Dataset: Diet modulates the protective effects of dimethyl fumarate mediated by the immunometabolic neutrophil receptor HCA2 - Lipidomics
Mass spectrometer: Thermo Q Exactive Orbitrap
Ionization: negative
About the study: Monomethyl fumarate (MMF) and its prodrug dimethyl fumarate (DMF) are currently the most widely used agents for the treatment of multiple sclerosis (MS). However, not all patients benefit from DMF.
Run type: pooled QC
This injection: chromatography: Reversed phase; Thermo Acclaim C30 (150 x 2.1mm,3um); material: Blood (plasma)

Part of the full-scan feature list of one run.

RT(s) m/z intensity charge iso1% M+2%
963 796.626 4.5e4 - - -
963 1315.570 4.5e4 - - -
963 934.617 4.1e4 - - -
963 1608.560 4.1e4 - - -
963 963.730 4.0e4 - - -
963 1474.555 3.9e4 1 102 -
963 1542.539 3.7e4 - - -
965 1311.561 1.4e5 1 54 47
965 648.368 5.1e4 - - -
965 856.608 4.9e4 - - -
965 1451.544 4.1e4 - - -
965 1325.578 3.6e4 1 82 -
966 1459.573 6.4e4 - - -
966 1472.587 4.9e4 - - -
966 1651.498 3.9e4 - - -
967 1593.541 1.1e5 1 68 -
967 541.464 6.1e4 - - -
967 1180.798 3.8e4 - - -
967 1675.547 3.5e4 - - -
969 858.639 4.6e4 - - -
969 757.627 4.4e4 - - -
970 668.623 2.0e5 1 42 -
970 920.677 1.1e5 1 56 -
970 714.627 7.2e4 - - -
970 704.599 5.4e4 - - -
970 730.615 3.6e4 - - -
970 311.202 3.5e4 - - -
972 876.615 2.8e5 1 60 -
972 944.602 1.7e5 1 52 15
972 886.703 1.3e5 1 50 -
972 1046.640 1.2e5 1 47 -
972 1080.576 1.2e5 1 56 -
972 1012.590 1.2e5 1 57 29
972 924.617 9.7e4 1 55 67
972 958.578 6.8e4 - - -
972 1148.566 6.6e4 1 58 -
972 1036.589 6.4e4 - - -
972 770.610 6.4e4 - - -
972 956.653 6.3e4 1 53 -
972 730.579 5.7e4 - - -
